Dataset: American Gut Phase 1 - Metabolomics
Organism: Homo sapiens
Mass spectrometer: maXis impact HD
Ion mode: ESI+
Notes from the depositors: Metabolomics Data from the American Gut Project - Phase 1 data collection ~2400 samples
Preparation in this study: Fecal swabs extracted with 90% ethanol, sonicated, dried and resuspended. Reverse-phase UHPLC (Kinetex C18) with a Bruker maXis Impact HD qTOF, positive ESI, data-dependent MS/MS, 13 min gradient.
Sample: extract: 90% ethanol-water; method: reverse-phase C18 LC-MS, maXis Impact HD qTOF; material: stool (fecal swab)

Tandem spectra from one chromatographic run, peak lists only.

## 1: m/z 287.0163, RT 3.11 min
92.048 : 23%; 93.048 : 4%; 108.043 : 22%; 144.074 : 7%; 156.010 : 100%
157.013 : 22%; 158.004 : 7%; 285.014 : 7%; 285.153 : 6%; 287.016 : 33%

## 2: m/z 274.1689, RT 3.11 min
89.059 : 100%; 102.067 : 17%; 111.069 : 11%; 120.075 : 9%; 124.077 : 23%
133.083 : 71%; 134.093 : 13%; 177.110 : 35%; 211.981 : 9%; 265.160 : 9%

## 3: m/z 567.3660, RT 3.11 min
89.058 : 48%; 133.085 : 50%; 177.110 : 25%; 221.136 : 6%; 265.165 : 4%
547.331 : 75%; 548.335 : 31%; 549.338 : 5%; 564.359 : 100%; 565.362 : 48%

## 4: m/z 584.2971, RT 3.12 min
525.287 : 32%; 526.285 : 4%; 584.298 : 100%

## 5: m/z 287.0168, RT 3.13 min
89.058 : 11%; 92.048 : 15%; 108.042 : 19%; 133.087 : 7%; 156.010 : 100%
157.014 : 15%; 158.005 : 7%; 285.018 : 20%; 285.084 : 7%; 287.017 : 15%

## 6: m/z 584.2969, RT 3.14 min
525.289 : 27%; 526.291 : 8%; 527.291 : 2%; 584.298 : 100%

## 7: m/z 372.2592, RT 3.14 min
89.061 : 19%; 117.089 : 37%; 133.085 : 23%; 161.114 : 23%; 177.109 : 21%
235.863 : 9%; 265.031 : 10%; 355.229 : 100%; 356.231 : 35%; 356.355 : 9%

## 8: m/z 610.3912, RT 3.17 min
87.043 : 3%; 89.059 : 31%; 133.084 : 29%; 177.111 : 11%; 221.136 : 3%
591.358 : 46%; 592.361 : 14%; 593.364 : 3%; 608.385 : 100%; 610.393 : 8%

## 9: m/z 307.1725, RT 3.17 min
89.058 : 100%; 90.061 : 19%; 133.082 : 84%; 144.076 : 47%; 166.090 : 31%
177.109 : 32%; 188.100 : 20%; 221.137 : 51%; 261.891 : 13%; 305.154 : 18%

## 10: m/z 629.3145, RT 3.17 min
315.158 : 3%; 526.293 : 2%; 627.166 : 2%; 627.238 : 2%; 627.320 : 67%
629.314 : 100%

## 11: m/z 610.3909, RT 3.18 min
87.042 : 3%; 89.058 : 27%; 133.084 : 29%; 177.110 : 12%; 221.137 : 3%
591.359 : 46%; 592.362 : 14%; 593.365 : 3%; 608.385 : 100%; 610.390 : 6%

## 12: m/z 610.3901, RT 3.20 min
87.043 : 3%; 89.058 : 30%; 133.084 : 29%; 177.111 : 11%; 221.138 : 3%
591.359 : 43%; 592.362 : 13%; 593.365 : 3%; 608.386 : 100%; 610.394 : 7%

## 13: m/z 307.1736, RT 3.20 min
89.058 : 100%; 107.083 : 34%; 133.084 : 57%; 134.089 : 15%; 144.077 : 30%
148.064 : 16%; 166.086 : 18%; 177.115 : 18%; 188.100 : 36%; 305.156 : 31%

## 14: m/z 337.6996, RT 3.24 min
89.058 : 100%; 133.084 : 50%; 144.077 : 57%; 166.090 : 55%; 177.110 : 40%
188.103 : 39%; 207.052 : 39%; 233.067 : 40%; 251.079 : 42%; 315.153 : 47%

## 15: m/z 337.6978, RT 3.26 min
89.058 : 100%; 133.084 : 78%; 144.076 : 73%; 166.089 : 88%; 188.102 : 39%
233.066 : 33%; 251.077 : 38%; 277.094 : 33%; 315.157 : 57%; 329.189 : 34%

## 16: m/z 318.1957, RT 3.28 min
80.054 : 35%; 89.058 : 100%; 102.066 : 18%; 111.073 : 14%; 124.078 : 15%
133.083 : 73%; 146.093 : 10%; 155.097 : 34%; 177.112 : 27%; 199.127 : 7%

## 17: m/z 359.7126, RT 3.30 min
89.058 : 100%; 133.084 : 48%; 144.075 : 45%; 166.089 : 42%; 177.111 : 30%
188.102 : 60%; 210.115 : 16%; 232.131 : 23%; 277.096 : 15%; 351.200 : 47%

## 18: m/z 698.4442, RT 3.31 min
87.043 : 4%; 89.059 : 25%; 133.084 : 24%; 177.110 : 10%; 221.136 : 3%
679.411 : 25%; 680.416 : 8%; 681.415 : 2%; 696.438 : 100%; 698.444 : 8%

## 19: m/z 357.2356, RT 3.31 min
89.058 : 100%; 133.084 : 71%; 166.089 : 41%; 177.112 : 46%; 188.104 : 23%
199.125 : 28%; 207.053 : 25%; 337.170 : 27%; 340.209 : 56%; 351.200 : 40%

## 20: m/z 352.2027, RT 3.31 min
89.058 : 100%; 133.085 : 52%; 134.087 : 6%; 144.076 : 67%; 166.089 : 72%
177.110 : 28%; 188.102 : 18%; 210.114 : 12%; 221.137 : 12%; 232.126 : 8%

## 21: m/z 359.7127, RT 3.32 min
89.058 : 100%; 133.083 : 62%; 144.076 : 49%; 166.089 : 72%; 177.111 : 34%
188.102 : 45%; 210.114 : 32%; 232.129 : 18%; 351.199 : 59%; 351.700 : 12%

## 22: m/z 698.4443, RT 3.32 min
87.041 : 4%; 89.058 : 28%; 131.068 : 2%; 133.085 : 27%; 177.111 : 8%
221.137 : 3%; 679.412 : 27%; 680.415 : 7%; 696.438 : 100%; 698.444 : 7%

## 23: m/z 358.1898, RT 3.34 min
89.057 : 100%; 103.037 : 30%; 133.083 : 51%; 144.075 : 37%; 151.065 : 17%
166.091 : 23%; 177.111 : 27%; 188.104 : 25%; 195.090 : 17%; 340.205 : 28%

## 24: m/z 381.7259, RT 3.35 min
89.058 : 100%; 133.084 : 58%; 144.075 : 29%; 166.089 : 35%; 177.111 : 27%
188.102 : 38%; 210.115 : 25%; 232.127 : 19%; 254.141 : 12%; 373.213 : 36%

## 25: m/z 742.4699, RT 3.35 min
87.043 : 3%; 89.058 : 24%; 131.069 : 3%; 133.084 : 24%; 177.111 : 8%
221.139 : 2%; 723.437 : 20%; 724.442 : 7%; 740.464 : 100%; 742.474 : 8%

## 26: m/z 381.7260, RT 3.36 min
89.058 : 100%; 133.084 : 81%; 144.075 : 43%; 166.088 : 58%; 177.111 : 43%
188.102 : 73%; 210.115 : 33%; 221.137 : 17%; 232.127 : 25%; 373.213 : 59%

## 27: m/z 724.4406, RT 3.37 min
87.043 : 13%; 89.058 : 69%; 131.069 : 17%; 133.084 : 100%; 175.095 : 14%
177.109 : 42%; 221.138 : 20%; 309.194 : 12%; 353.217 : 17%; 724.447 : 35%

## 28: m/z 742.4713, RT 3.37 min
87.043 : 6%; 89.058 : 25%; 133.084 : 28%; 177.110 : 10%; 221.139 : 3%
723.440 : 19%; 724.442 : 8%; 740.465 : 100%; 742.471 : 7%

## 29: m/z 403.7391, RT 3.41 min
89.058 : 100%; 133.084 : 89%; 144.075 : 36%; 166.089 : 57%; 177.111 : 45%
188.102 : 65%; 210.115 : 37%; 221.137 : 24%; 232.130 : 28%; 395.227 : 77%

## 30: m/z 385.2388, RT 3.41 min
80.053 : 9%; 89.058 : 100%; 102.067 : 17%; 124.079 : 14%; 133.084 : 89%
146.094 : 8%; 155.097 : 26%; 177.110 : 51%; 199.124 : 12%; 221.136 : 14%

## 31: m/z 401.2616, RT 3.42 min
89.058 : 100%; 103.038 : 17%; 133.084 : 98%; 166.088 : 24%; 177.111 : 39%
188.104 : 21%; 221.135 : 18%; 384.238 : 45%; 395.223 : 30%; 399.209 : 20%

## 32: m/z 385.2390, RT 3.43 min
80.053 : 16%; 87.043 : 7%; 89.058 : 100%; 102.067 : 34%; 124.079 : 27%
133.085 : 91%; 146.092 : 16%; 155.097 : 38%; 177.111 : 52%; 221.138 : 17%

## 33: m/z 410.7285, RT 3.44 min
89.058 : 100%; 103.037 : 63%; 131.080 : 21%; 133.084 : 59%; 166.087 : 29%
173.077 : 51%; 177.107 : 35%; 188.098 : 27%; 232.129 : 32%; 402.214 : 33%

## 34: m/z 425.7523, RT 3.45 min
89.058 : 100%; 133.084 : 75%; 144.075 : 49%; 166.090 : 44%; 177.110 : 46%
188.101 : 46%; 210.114 : 39%; 232.127 : 34%; 417.240 : 91%; 417.740 : 29%

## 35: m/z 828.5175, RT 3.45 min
87.043 : 7%; 89.058 : 35%; 131.068 : 6%; 133.084 : 31%; 177.109 : 13%
263.148 : 2%; 572.529 : 2%; 811.486 : 12%; 812.501 : 4%; 828.523 : 100%

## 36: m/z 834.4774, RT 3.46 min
133.080 : 2%; 501.223 : 1%; 540.214 : 1%; 610.582 : 2%; 655.146 : 2%
808.871 : 2%; 830.528 : 5%; 831.393 : 2%; 831.519 : 5%; 834.476 : 100%

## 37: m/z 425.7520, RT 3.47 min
89.058 : 93%; 133.084 : 100%; 144.075 : 31%; 166.089 : 51%; 177.112 : 40%
188.101 : 48%; 210.116 : 25%; 221.140 : 22%; 232.129 : 36%; 417.240 : 67%

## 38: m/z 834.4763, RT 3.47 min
89.059 : 7%; 213.097 : 3%; 331.156 : 3%; 579.703 : 3%; 602.990 : 4%
702.389 : 3%; 802.457 : 3%; 831.392 : 3%; 832.434 : 5%; 834.478 : 100%

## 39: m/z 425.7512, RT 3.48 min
89.058 : 100%; 133.085 : 66%; 144.076 : 26%; 166.089 : 62%; 177.110 : 71%
188.101 : 64%; 195.091 : 31%; 210.117 : 41%; 417.241 : 44%; 417.741 : 28%

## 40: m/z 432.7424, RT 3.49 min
89.058 : 100%; 103.037 : 46%; 133.084 : 25%; 147.064 : 21%; 166.089 : 26%
188.101 : 18%; 195.089 : 20%; 221.136 : 30%; 228.132 : 18%; 235.114 : 17%

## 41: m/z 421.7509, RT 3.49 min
89.059 : 100%; 103.037 : 43%; 133.086 : 74%; 155.100 : 23%; 166.088 : 23%
175.094 : 21%; 177.109 : 38%; 221.137 : 24%; 243.156 : 19%; 406.246 : 39%

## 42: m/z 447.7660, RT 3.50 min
89.058 : 100%; 133.085 : 93%; 166.091 : 41%; 177.111 : 72%; 188.101 : 51%
210.114 : 56%; 221.136 : 24%; 232.130 : 38%; 439.251 : 82%; 439.754 : 33%

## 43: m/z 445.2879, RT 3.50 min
89.058 : 85%; 133.084 : 100%; 166.089 : 29%; 177.109 : 48%; 188.102 : 43%
221.137 : 30%; 232.126 : 23%; 254.140 : 28%; 439.256 : 36%; 443.237 : 28%

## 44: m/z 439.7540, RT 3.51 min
89.058 : 100%; 133.084 : 89%; 144.075 : 35%; 155.097 : 19%; 166.088 : 54%
177.109 : 38%; 188.102 : 53%; 210.115 : 30%; 221.135 : 11%; 232.128 : 19%

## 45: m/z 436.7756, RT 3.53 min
80.053 : 12%; 89.058 : 100%; 103.037 : 21%; 124.079 : 17%; 133.085 : 76%
144.074 : 14%; 155.100 : 23%; 177.110 : 35%; 199.123 : 17%; 221.135 : 26%

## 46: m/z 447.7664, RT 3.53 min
89.058 : 95%; 133.084 : 100%; 144.076 : 26%; 155.098 : 17%; 166.088 : 53%
177.111 : 68%; 188.103 : 27%; 232.126 : 26%; 254.138 : 20%; 439.258 : 34%

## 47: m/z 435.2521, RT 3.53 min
87.042 : 24%; 89.058 : 100%; 102.067 : 34%; 103.036 : 36%; 124.078 : 15%
133.084 : 66%; 155.099 : 29%; 177.112 : 56%; 199.126 : 21%; 221.139 : 17%

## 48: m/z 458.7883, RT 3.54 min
89.058 : 100%; 133.084 : 96%; 144.077 : 17%; 166.088 : 30%; 177.110 : 83%
188.103 : 20%; 199.124 : 19%; 221.138 : 43%; 243.150 : 15%; 457.234 : 42%

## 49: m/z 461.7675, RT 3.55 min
89.058 : 100%; 133.084 : 81%; 144.075 : 22%; 166.089 : 30%; 177.110 : 40%
188.101 : 26%; 199.124 : 12%; 210.115 : 11%; 221.137 : 20%; 232.128 : 11%

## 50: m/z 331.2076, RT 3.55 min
93.066 : 2%; 133.080 : 2%; 177.110 : 3%; 179.000 : 2%; 277.133 : 2%
278.943 : 2%; 295.157 : 3%; 296.180 : 3%; 329.190 : 19%; 331.209 : 100%

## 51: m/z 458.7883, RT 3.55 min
87.043 : 18%; 89.059 : 99%; 133.085 : 100%; 144.075 : 20%; 155.098 : 17%
166.089 : 27%; 177.110 : 60%; 199.125 : 24%; 221.137 : 34%; 457.235 : 16%

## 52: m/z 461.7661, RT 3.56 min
87.043 : 12%; 89.058 : 100%; 133.085 : 87%; 134.087 : 13%; 144.073 : 13%
166.089 : 27%; 177.110 : 44%; 188.101 : 16%; 210.116 : 19%; 221.134 : 15%

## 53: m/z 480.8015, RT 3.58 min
89.058 : 100%; 133.084 : 98%; 155.098 : 23%; 166.089 : 18%; 177.111 : 90%
188.102 : 22%; 199.124 : 17%; 221.138 : 33%; 243.153 : 21%; 479.246 : 28%

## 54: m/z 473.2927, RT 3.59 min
80.054 : 15%; 87.044 : 11%; 89.058 : 78%; 102.068 : 15%; 133.084 : 100%
146.092 : 10%; 155.098 : 28%; 177.111 : 64%; 199.124 : 16%; 221.137 : 20%

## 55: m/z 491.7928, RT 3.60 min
89.058 : 100%; 133.085 : 89%; 144.076 : 27%; 166.088 : 47%; 177.109 : 64%
188.100 : 34%; 221.139 : 29%; 480.801 : 37%; 483.281 : 54%; 483.781 : 38%

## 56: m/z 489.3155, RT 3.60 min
89.058 : 100%; 103.038 : 27%; 133.084 : 96%; 177.110 : 59%; 210.115 : 25%
221.137 : 37%; 232.127 : 32%; 472.293 : 26%; 480.799 : 49%; 483.280 : 56%

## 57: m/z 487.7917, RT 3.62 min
89.058 : 91%; 103.037 : 22%; 133.085 : 100%; 134.085 : 19%; 177.111 : 53%
221.137 : 24%; 243.155 : 19%; 472.292 : 20%; 480.804 : 36%; 481.307 : 36%

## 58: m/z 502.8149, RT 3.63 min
89.058 : 100%; 133.084 : 96%; 144.076 : 16%; 166.088 : 16%; 177.110 : 60%
188.103 : 13%; 199.126 : 20%; 210.113 : 15%; 221.137 : 31%; 501.262 : 27%

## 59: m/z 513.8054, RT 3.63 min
89.058 : 72%; 133.084 : 100%; 144.075 : 25%; 177.110 : 50%; 188.104 : 21%
210.115 : 30%; 221.137 : 21%; 502.815 : 34%; 505.294 : 53%; 505.795 : 35%

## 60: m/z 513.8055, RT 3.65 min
89.058 : 100%; 133.084 : 90%; 166.087 : 24%; 177.109 : 39%; 188.101 : 30%
254.142 : 26%; 276.155 : 26%; 505.292 : 35%; 505.795 : 47%; 513.801 : 37%

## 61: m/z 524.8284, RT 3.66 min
89.058 : 82%; 133.084 : 100%; 166.088 : 17%; 177.111 : 47%; 188.101 : 29%
199.123 : 13%; 210.115 : 18%; 221.138 : 25%; 243.149 : 13%; 523.275 : 29%

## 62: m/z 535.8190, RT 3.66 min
89.058 : 100%; 133.085 : 91%; 177.111 : 51%; 221.137 : 35%; 254.141 : 20%
524.831 : 36%; 525.332 : 30%; 527.306 : 93%; 527.810 : 42%; 535.815 : 66%

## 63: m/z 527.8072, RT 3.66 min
87.042 : 13%; 89.059 : 100%; 133.085 : 65%; 144.074 : 10%; 166.089 : 19%
177.111 : 49%; 188.102 : 18%; 199.124 : 10%; 210.115 : 13%; 221.138 : 18%

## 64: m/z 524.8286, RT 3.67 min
89.058 : 88%; 133.085 : 100%; 166.089 : 20%; 177.110 : 52%; 188.103 : 31%
199.124 : 18%; 210.116 : 15%; 221.137 : 47%; 243.150 : 16%; 523.274 : 21%

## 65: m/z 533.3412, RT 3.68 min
89.058 : 100%; 133.084 : 95%; 166.089 : 20%; 177.111 : 73%; 221.137 : 34%
516.311 : 21%; 524.826 : 42%; 525.332 : 32%; 527.303 : 63%; 527.810 : 33%

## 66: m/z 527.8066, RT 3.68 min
89.058 : 84%; 133.085 : 100%; 144.075 : 15%; 166.090 : 26%; 177.109 : 42%
188.102 : 29%; 210.114 : 17%; 221.138 : 36%; 243.150 : 19%; 265.161 : 16%

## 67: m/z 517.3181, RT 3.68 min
87.042 : 12%; 89.058 : 100%; 102.066 : 21%; 124.079 : 14%; 133.085 : 88%
155.098 : 31%; 177.111 : 73%; 199.124 : 34%; 221.138 : 27%; 265.164 : 12%

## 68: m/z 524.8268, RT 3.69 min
89.058 : 100%; 103.038 : 15%; 133.084 : 96%; 155.098 : 20%; 166.089 : 21%
177.112 : 53%; 199.124 : 26%; 221.139 : 37%; 243.153 : 17%; 265.163 : 17%

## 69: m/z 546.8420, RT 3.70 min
89.058 : 88%; 133.084 : 100%; 144.075 : 14%; 155.098 : 18%; 166.090 : 24%
177.110 : 52%; 188.101 : 26%; 221.137 : 42%; 265.163 : 16%; 545.287 : 32%

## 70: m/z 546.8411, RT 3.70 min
89.058 : 71%; 133.085 : 100%; 144.075 : 11%; 166.089 : 21%; 177.111 : 57%
188.101 : 14%; 199.122 : 19%; 221.137 : 26%; 243.150 : 21%; 545.284 : 23%

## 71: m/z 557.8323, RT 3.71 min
89.058 : 100%; 133.084 : 81%; 177.112 : 48%; 188.102 : 25%; 232.129 : 24%
546.842 : 29%; 547.345 : 30%; 549.319 : 63%; 549.825 : 40%; 557.831 : 66%

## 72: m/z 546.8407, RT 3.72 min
89.058 : 100%; 133.084 : 90%; 144.075 : 19%; 166.090 : 25%; 177.110 : 75%
188.103 : 26%; 199.123 : 22%; 221.136 : 41%; 243.151 : 20%; 265.166 : 22%

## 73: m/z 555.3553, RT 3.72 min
89.059 : 66%; 103.035 : 16%; 133.085 : 100%; 166.090 : 18%; 177.111 : 35%
221.134 : 16%; 276.153 : 14%; 546.844 : 41%; 547.342 : 19%; 549.322 : 20%

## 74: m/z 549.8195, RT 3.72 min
87.043 : 17%; 89.058 : 86%; 124.080 : 16%; 133.084 : 100%; 177.111 : 47%
188.102 : 16%; 210.115 : 23%; 221.135 : 26%; 232.127 : 21%; 254.141 : 27%

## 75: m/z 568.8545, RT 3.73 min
89.058 : 84%; 133.084 : 100%; 177.111 : 65%; 188.101 : 18%; 199.125 : 18%
210.113 : 15%; 221.138 : 25%; 232.129 : 12%; 243.152 : 19%; 567.299 : 15%

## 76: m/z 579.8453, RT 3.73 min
89.058 : 95%; 133.084 : 97%; 177.110 : 54%; 232.127 : 26%; 568.857 : 34%
569.356 : 40%; 571.333 : 58%; 571.835 : 42%; 577.872 : 28%; 579.846 : 100%

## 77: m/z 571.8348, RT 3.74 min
89.059 : 87%; 133.084 : 100%; 166.090 : 23%; 177.111 : 56%; 188.103 : 14%
199.125 : 16%; 210.113 : 18%; 221.139 : 16%; 265.163 : 15%; 568.863 : 15%

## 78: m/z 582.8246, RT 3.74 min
89.058 : 44%; 133.085 : 44%; 144.076 : 24%; 177.110 : 27%; 188.100 : 20%
571.331 : 33%; 571.833 : 26%; 579.844 : 58%; 580.351 : 36%; 582.826 : 100%

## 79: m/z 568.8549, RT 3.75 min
89.058 : 80%; 133.084 : 100%; 177.111 : 56%; 188.104 : 16%; 210.115 : 19%
221.138 : 22%; 243.151 : 15%; 254.141 : 16%; 567.300 : 25%; 568.852 : 16%

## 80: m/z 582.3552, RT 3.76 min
89.058 : 66%; 124.079 : 13%; 133.085 : 100%; 155.097 : 24%; 177.111 : 72%
199.124 : 26%; 221.138 : 38%; 243.151 : 20%; 265.162 : 16%; 579.843 : 16%

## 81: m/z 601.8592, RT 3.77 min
89.059 : 57%; 133.085 : 66%; 177.110 : 38%; 210.115 : 20%; 590.867 : 42%
591.371 : 25%; 593.344 : 46%; 593.847 : 38%; 599.882 : 29%; 601.856 : 100%

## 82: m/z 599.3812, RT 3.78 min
89.058 : 66%; 133.085 : 100%; 166.088 : 22%; 177.111 : 61%; 188.101 : 24%
221.136 : 22%; 590.869 : 49%; 591.366 : 35%; 593.346 : 53%; 599.381 : 51%

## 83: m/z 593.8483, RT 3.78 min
89.058 : 76%; 133.084 : 100%; 177.111 : 77%; 188.102 : 31%; 199.125 : 15%
221.136 : 30%; 232.125 : 22%; 265.165 : 17%; 582.359 : 15%; 590.863 : 17%

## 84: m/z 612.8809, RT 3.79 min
89.058 : 100%; 133.084 : 99%; 144.076 : 18%; 177.112 : 65%; 188.103 : 22%
199.124 : 14%; 221.136 : 47%; 265.165 : 18%; 611.327 : 39%; 612.886 : 17%

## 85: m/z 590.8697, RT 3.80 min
89.058 : 83%; 103.036 : 21%; 117.091 : 16%; 133.085 : 100%; 177.110 : 48%
188.101 : 28%; 199.124 : 19%; 221.136 : 31%; 265.165 : 18%; 589.303 : 18%

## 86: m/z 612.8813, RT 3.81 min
87.044 : 12%; 89.058 : 91%; 133.084 : 100%; 177.111 : 45%; 188.103 : 19%
221.137 : 23%; 232.127 : 12%; 243.152 : 22%; 611.322 : 24%; 612.885 : 18%

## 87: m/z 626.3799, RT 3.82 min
89.059 : 74%; 133.084 : 81%; 177.110 : 56%; 199.124 : 16%; 221.137 : 40%
615.360 : 18%; 623.031 : 100%; 623.870 : 40%; 624.032 : 31%; 624.373 : 22%

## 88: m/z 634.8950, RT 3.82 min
87.042 : 15%; 89.058 : 85%; 133.084 : 100%; 177.110 : 53%; 221.138 : 25%
243.150 : 14%; 254.142 : 12%; 265.165 : 10%; 633.339 : 23%; 634.897 : 17%

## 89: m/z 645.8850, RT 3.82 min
89.058 : 47%; 133.085 : 59%; 177.111 : 40%; 634.892 : 29%; 635.402 : 24%
637.367 : 29%; 637.872 : 25%; 643.408 : 48%; 643.909 : 27%; 645.884 : 100%

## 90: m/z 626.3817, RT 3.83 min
89.058 : 50%; 133.084 : 48%; 155.097 : 16%; 177.111 : 48%; 199.124 : 18%
221.137 : 33%; 243.149 : 15%; 623.032 : 100%; 623.872 : 17%; 624.034 : 31%

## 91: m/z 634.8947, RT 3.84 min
89.058 : 85%; 133.084 : 100%; 144.077 : 18%; 166.091 : 21%; 177.111 : 41%
188.103 : 15%; 221.137 : 18%; 626.889 : 14%; 633.343 : 28%; 634.898 : 23%

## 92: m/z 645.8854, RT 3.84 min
89.058 : 65%; 133.085 : 72%; 177.110 : 40%; 634.893 : 20%; 635.400 : 22%
637.377 : 20%; 637.873 : 20%; 643.405 : 38%; 643.916 : 32%; 645.886 : 100%

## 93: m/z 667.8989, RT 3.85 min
89.058 : 59%; 133.085 : 57%; 177.109 : 22%; 656.910 : 27%; 657.408 : 22%
659.384 : 26%; 659.882 : 21%; 665.427 : 45%; 665.924 : 33%; 667.899 : 100%

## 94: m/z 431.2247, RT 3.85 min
89.058 : 12%; 102.067 : 4%; 124.079 : 6%; 133.084 : 13%; 146.094 : 4%
155.098 : 5%; 177.110 : 7%; 199.125 : 2%; 221.136 : 2%; 431.225 : 100%

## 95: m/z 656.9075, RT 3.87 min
87.044 : 22%; 89.058 : 100%; 133.084 : 85%; 177.111 : 57%; 199.125 : 18%
221.137 : 43%; 265.158 : 17%; 295.686 : 24%; 655.348 : 21%; 656.906 : 33%

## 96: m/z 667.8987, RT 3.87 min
89.059 : 79%; 133.084 : 100%; 177.110 : 32%; 221.135 : 25%; 656.904 : 32%
659.390 : 24%; 659.885 : 23%; 665.420 : 48%; 665.922 : 28%; 667.902 : 80%

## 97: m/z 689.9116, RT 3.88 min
87.044 : 15%; 89.057 : 29%; 133.085 : 45%; 177.111 : 43%; 678.925 : 35%
679.423 : 20%; 681.393 : 23%; 687.437 : 88%; 687.938 : 50%; 689.912 : 100%

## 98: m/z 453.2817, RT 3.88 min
80.054 : 21%; 89.058 : 77%; 124.080 : 30%; 133.085 : 100%; 144.075 : 25%
146.091 : 29%; 166.092 : 19%; 177.110 : 39%; 221.138 : 21%; 243.147 : 20%

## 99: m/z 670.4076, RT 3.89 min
87.042 : 36%; 89.058 : 75%; 133.084 : 79%; 177.111 : 100%; 199.127 : 23%
221.136 : 56%; 243.150 : 22%; 265.165 : 35%; 667.900 : 48%; 668.405 : 33%

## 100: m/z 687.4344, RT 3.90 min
87.042 : 23%; 89.057 : 98%; 133.084 : 100%; 177.106 : 20%; 221.136 : 35%
678.920 : 66%; 679.420 : 26%; 681.405 : 44%; 681.915 : 33%; 687.429 : 58%
